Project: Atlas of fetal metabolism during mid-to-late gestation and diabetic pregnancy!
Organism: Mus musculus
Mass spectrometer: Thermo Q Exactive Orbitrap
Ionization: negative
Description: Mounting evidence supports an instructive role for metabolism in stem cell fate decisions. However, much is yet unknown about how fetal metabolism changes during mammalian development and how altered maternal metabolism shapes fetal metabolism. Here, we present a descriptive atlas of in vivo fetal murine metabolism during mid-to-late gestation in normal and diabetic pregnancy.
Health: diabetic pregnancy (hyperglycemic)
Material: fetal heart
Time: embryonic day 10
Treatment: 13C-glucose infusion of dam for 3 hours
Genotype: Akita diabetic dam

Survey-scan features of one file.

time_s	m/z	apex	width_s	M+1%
19	182.8999	8.0e4	20	-
19	165.9987	1.9e4	21	-
29	184.9784	1.3e4	54	-
33	94.9919	1.7e4	31	-
40	105.9348	1.7e4	41	-
47	166.0765	3.8e4	34	-
47	167.0530	2.3e4	41	-
50	182.8971	1.3e5	58	-
57	166.0611	2.6e4	58	-
64	343.0638	2.0e4	65	-
67	185.0291	2.8e4	17	-
67	183.0003	2.8e4	17	-
70	166.1120	2.1e4	41	-
77	166.0788	3.1e4	27	-
86	311.1434	3.7e5	12	-
89	486.5765	3.2e5	19	-
92	639.1536	3.6e5	22	-
92	870.5866	3.3e5	19	-
92	428.2080	2.8e5	19	-
92	77.5885	2.8e5	17	-
92	121.5724	2.7e5	19	-
92	136.8218	2.4e5	14	-
94	401.3271	3.6e5	30	-
97	403.3073	3.8e5	24	-
97	85.0283	3.6e5	24	-
97	780.5331	3.0e5	19	-
100	278.3751	3.8e5	24	-
100	139.1119	3.6e5	14	-
100	419.2590	3.1e5	16	-
102	435.2534	3.8e5	16	-
102	322.2027	3.7e5	16	-
102	321.2552	3.6e5	22	-
102	792.5395	2.9e5	14	-
105	582.3414	3.7e5	22	-
105	229.1445	2.9e5	22	-
105	166.0397	2.8e5	33	-
105	371.2190	2.4e5	16	-
108	153.0914	3.3e5	22	-
108	356.2079	3.2e5	14	-
108	341.2446	3.1e5	14	-
108	139.0756	3.1e5	19	-
108	211.0973	2.3e5	19	-
108	584.3579	2.1e5	14	-
111	142.1229	3.3e5	19	-
111	197.1179	2.8e5	25	-
111	225.1131	2.1e5	13	-
113	240.1607	3.3e5	11	-
113	445.1146	3.0e5	11	-
113	413.2662	2.6e5	13	-
113	102.0550	2.3e5	11	-
113	325.2132	2.1e5	11	-
116	183.1022	3.8e5	19	-
116	173.0813	3.5e5	11	-
119	189.1126	3.8e5	11	-
119	152.5338	3.7e5	14	-
119	165.0550	3.0e5	22	-
119	210.1133	2.5e5	17	-
119	277.1300	1.9e5	11	-
119	213.0767	1.7e5	11	-
124	180.0331	2.2e5	23	-
124	213.9635	2.1e5	12	-
124	174.0225	1.6e5	23	-
124	144.0446	1.1e5	14	-
124	819.5590	8.2e4	12	-
127	137.0235	3.2e5	20	-
127	214.9879	2.0e5	17	-
127	144.1021	1.1e5	20	-
127	244.9646	7.8e4	20	-
130	206.0220	3.5e5	20	-
130	161.1175	2.4e5	29	-
130	186.1033	2.4e5	14	-
130	113.0233	2.1e5	47	-
130	242.0072	1.7e5	14	-
130	246.1348	1.7e5	56	-
130	172.9908	1.6e5	26	-
130	103.0025	6.3e4	17	-
133	188.1203	9.2e4	53	-
136	186.1043	2.9e5	38	-
136	190.0538	2.9e5	50	-
136	193.0172	1.4e5	29	-
136	217.1273	1.3e5	53	-
136	171.1134	1.0e5	29	-
136	322.6529	7.0e4	32	-
136	186.0993	7.0e4	17	-
136	91.0541	6.1e4	23	-
138	186.0774	1.4e5	59	-
138	134.0461	1.3e5	35	-
138	272.1508	5.0e4	23	-
141	189.0300	2.1e5	44	-
141	126.0551	1.5e5	44	-
141	158.0815	1.1e5	50	-
141	118.0399	1.0e5	18	-
141	215.1114	4.9e4	26	-
144	186.1417	3.8e5	38	-
144	186.0877	2.2e5	20	-
144	255.1912	1.3e5	18	-
144	301.0486	1.3e5	21	-
144	182.9713	1.2e5	75	-
144	139.0063	1.1e5	12	-
144	187.0606	1.0e5	44	-
147	173.0349	2.8e5	42	-
147	186.1200	2.8e5	56	-
147	93.0335	2.2e5	42	-
147	188.0923	2.2e5	59	-
147	349.1441	1.8e5	59	-
147	366.1325	1.7e5	35	-
147	125.0344	1.7e5	39	-
147	131.0338	1.2e5	49	-
147	112.9601	8.8e4	32	-
147	231.0876	7.4e4	41	-
150	120.0205	1.1e5	36	-
150	419.1840	7.2e4	43	-
150	169.0247	6.3e4	30	-
154	186.1813	2.9e5	36	-
154	156.9956	2.5e5	27	-
154	115.0025	1.4e5	74	-
154	108.0207	1.1e5	36	-
154	206.0090	1.0e5	21	-
154	217.0715	6.2e4	63	-
154	368.1480	4.4e4	46	-
156	186.1477	1.4e5	60	-
156	111.0078	1.0e5	24	-
159	116.9334	3.1e5	46	-
159	194.8681	2.8e5	43	-
159	196.8664	2.3e5	39	-
159	132.8669	1.7e5	37	-
159	121.0044	1.7e5	24	-
159	182.9379	1.3e5	18	-
159	176.0380	1.3e5	43	-
159	120.9176	1.3e5	30	-
159	125.8987	1.2e5	33	-
159	134.8637	1.1e5	27	-
159	78.0417	1.1e5	24	-
159	134.8648	1.0e5	24	-
159	235.1188	1.0e5	27	-
159	96.0080	8.8e4	27	-
159	230.1034	7.2e4	55	-
159	223.7981	6.2e4	36	-
162	122.0476	3.2e5	18	-
162	208.0645	2.5e5	43	-
162	125.0963	2.5e5	56	-
162	242.1036	2.1e5	56	-
162	187.1097	1.7e5	60	-
162	99.0077	1.4e5	52	-
162	107.9332	1.4e5	61	-
162	307.1336	1.2e5	52	-
162	214.8323	1.2e5	42	-
162	182.9547	1.2e5	31	-
162	112.9600	9.0e4	797	-
162	146.9254	8.1e4	42	-
162	139.0062	7.9e4	31	-
162	663.3109	6.5e4	21	-
162	211.0611	6.3e4	21	-
162	249.1089	5.7e4	21	-
162	222.0900	4.5e4	15	-
165	186.0464	3.6e5	39	-
165	186.1217	3.3e5	60	-
165	186.1046	3.3e5	33	-
165	182.9363	1.7e5	63	-
165	182.8980	1.3e5	54	-
165	186.1492	1.0e5	24	-
165	634.3208	9.8e4	24	-
165	98.9479	9.8e4	12	-
165	238.1086	8.8e4	53	-
165	232.1189	8.2e4	61	-
165	112.0392	7.5e4	40	-
165	173.0449	7.5e4	123	-
165	253.0863	6.1e4	49	-
165	168.1023	5.2e4	24	-
165	182.9797	5.2e4	34	-
165	97.0647	3.5e4	24	-
168	105.9349	3.6e5	71	-
168	123.9012	3.3e5	70	-
168	361.0463	3.3e5	54	-
168	186.1386	2.8e5	33	-
168	124.0063	2.1e5	69	-
168	205.8321	1.8e5	36	-
168	186.1304	1.6e5	62	-
168	212.8345	1.5e5	24	-
168	203.8340	1.4e5	39	-
168	119.0240	1.3e5	40	-
168	186.1241	1.3e5	53	-
168	182.9885	1.3e5	65	-
168	125.8993	1.0e5	40	-
168	203.8686	8.5e4	21	-
168	166.0137	7.1e4	24	-
168	211.0374	6.7e4	43	-
168	315.1354	6.2e4	62	-
168	432.1811	5.5e4	24	-
168	375.1577	5.5e4	30	-
168	285.1111	5.4e4	27	-
168	205.8667	5.4e4	39	-
168	272.1508	3.9e4	34	-
171	124.9905	3.0e5	18	-
171	397.2015	2.5e5	56	-
171	395.2163	1.2e5	27	-
171	147.0655	1.0e5	36	-
171	167.0472	8.8e4	39	-
171	161.0812	6.9e4	49	-
171	215.0558	3.2e4	12	-
